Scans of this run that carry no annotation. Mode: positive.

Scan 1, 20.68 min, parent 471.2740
357.2371:10 375.2501:12 383.4250:8 387.2440:55 427.2461:11 435.2101:17 442.2411:8 452.3381:30 453.3170:100 454.2161:12

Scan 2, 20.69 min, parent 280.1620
167.1071:24 195.0491:56 196.0320:9 212.1070:100 213.1181:23 221.0731:6 224.1151:18 225.0691:4 262.1200:22 263.0790:15

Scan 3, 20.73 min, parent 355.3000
159.1651:22 199.2091:30 213.2061:48 227.1660:57 241.2041:38 245.1681:37 255.1840:25 273.2110:23 319.2290:73 337.2551:100

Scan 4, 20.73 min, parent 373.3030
319.2711:4 337.2551:11 355.2581:100 356.2271:14

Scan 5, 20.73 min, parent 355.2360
199.1691:28 213.1751:40 227.1791:54 241.2031:31 245.2251:28 255.1971:20 273.1871:20 295.2561:21 319.2711:70 337.1911:100

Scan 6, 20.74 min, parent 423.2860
227.2631:10 275.0811:18 281.0760:20 325.2490:10 353.1350:11 387.2471:10 395.0941:14 404.3381:15 405.2841:100 406.1221:11

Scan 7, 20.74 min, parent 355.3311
159.1731:17 199.1730:27 209.2251:24 213.2051:34 227.2101:52 241.2091:28 245.1961:40 273.2020:23 319.2801:73 337.2830:100

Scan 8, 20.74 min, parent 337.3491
209.1341:30 210.1481:3 223.1551:2 227.1701:16 319.3141:100 320.2050:15

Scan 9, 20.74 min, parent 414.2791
215.2741:6 229.2321:6 238.1370:6 243.2281:6 321.2970:37 332.2101:6 338.2131:6 339.2191:100 395.2861:9 396.2711:13

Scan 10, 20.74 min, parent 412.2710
213.1751:11 319.3121:29 337.2581:100 338.1860:21 377.2711:9 384.3051:10 385.2650:30 393.1691:16 394.1951:16 395.2850:15

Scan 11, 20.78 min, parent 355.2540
199.1901:33 213.2051:45 227.1781:43 241.1831:54 245.1741:34 255.1981:24 273.2211:22 295.2631:21 319.2141:65 337.2731:100

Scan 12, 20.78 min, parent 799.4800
313.2891:4 355.2630:100 356.2411:8 373.2141:96 374.0100:4 511.2851:4 771.5831:6 772.5620:4 781.5100:14 782.7690:6

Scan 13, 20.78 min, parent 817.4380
319.1971:4 337.2910:4 355.2370:78 356.1951:4 373.2451:100 374.1841:6 391.2921:3 781.3871:11 799.4980:14 800.3890:2

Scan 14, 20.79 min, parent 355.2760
199.1681:15 213.1901:28 227.2131:27 241.2151:22 245.1051:22 259.1271:15 309.2960:36 319.2951:30 337.2451:100 338.1830:14

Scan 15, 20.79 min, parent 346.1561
233.1551:8 261.0901:100 262.0401:16 274.9771:8 278.0231:20 279.1131:12 280.0850:3 293.2190:2 328.1671:11 329.1020:2

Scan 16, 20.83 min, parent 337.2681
143.0150:4 209.1471:22 211.0691:5 227.1691:16 239.2201:4 263.0450:4 293.2961:13 309.3081:5 319.2321:100 320.2461:14

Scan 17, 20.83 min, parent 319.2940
207.1180:7 209.1071:100 210.0480:18 223.0560:11 237.2390:15 249.2871:7 263.1811:12 263.9460:6 277.1540:8 291.3061:6

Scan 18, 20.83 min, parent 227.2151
131.0760:11 133.1011:18 145.0611:40 157.0240:23 158.0301:13 171.1281:60 183.1620:19 185.1501:100 200.1610:17 209.1370:55

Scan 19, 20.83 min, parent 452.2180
292.1271:8 310.0930:9 311.1311:4 313.1880:6 331.3170:3 363.1340:12 364.1031:3 416.2701:6 434.2111:100 435.2220:23

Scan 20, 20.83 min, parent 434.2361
230.0270:11 292.1021:100 293.1081:18 310.1371:80 311.0760:13 313.2331:24 346.1591:10 364.2251:9 416.2230:65 417.2510:20

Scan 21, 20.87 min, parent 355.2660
199.1411:27 209.1450:22 213.1911:47 227.1881:60 241.2150:35 245.1791:45 255.1881:25 273.2301:35 319.2491:75 337.2511:100

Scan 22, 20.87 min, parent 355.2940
199.2311:30 209.1980:20 213.2111:26 227.1531:41 241.1631:29 245.1750:33 255.2281:17 273.2291:23 319.2791:73 337.2780:100

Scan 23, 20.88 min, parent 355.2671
159.1151:24 199.1151:20 213.1961:27 227.2761:45 241.2131:42 245.1510:30 259.2410:22 273.1860:25 319.2901:59 337.3200:100

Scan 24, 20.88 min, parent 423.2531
227.1860:13 239.0910:24 245.1650:11 263.2021:13 297.0830:17 376.1490:16 377.1481:12 379.3040:42 387.2031:15 405.2561:100

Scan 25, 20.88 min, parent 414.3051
215.2400:12 243.2090:13 283.1220:11 297.2761:16 321.2281:60 339.2401:100 378.2561:13 385.2220:66 395.2291:37 396.2941:20

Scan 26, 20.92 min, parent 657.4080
233.1191:100 291.1471:98 349.1861:84 367.2780:56 407.1530:61 425.1411:31 483.4151:80 599.4081:30 610.2590:25 639.1620:28

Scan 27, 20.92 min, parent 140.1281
81.0510:4 84.0691:82 96.0440:9 97.0140:4 110.1390:5 111.0961:8 112.0591:16 120.1530:4 122.0811:100 122.9770:3

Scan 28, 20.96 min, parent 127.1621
70.0210:16 71.0420:2 82.0101:51 83.0751:2 97.9850:9 99.0941:100 100.0971:5

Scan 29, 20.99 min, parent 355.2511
159.1461:17 199.2011:29 213.2111:34 227.1621:48 241.2191:27 245.1221:38 273.2020:21 319.2601:70 327.2471:26 337.2590:100

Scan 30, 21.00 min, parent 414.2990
203.2131:6 215.1971:10 229.2131:8 243.1941:8 278.1631:7 304.1871:5 321.2971:36 332.2150:6 339.2730:100 396.2601:9

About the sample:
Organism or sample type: Trichophyton erinacei
MS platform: Orbitrap Fusion
Run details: medium: Sabouraud dextrose broth; material: culture broth extract; strain: IMI 101051; extract: HP-20 resin, acetone eluate
Dataset: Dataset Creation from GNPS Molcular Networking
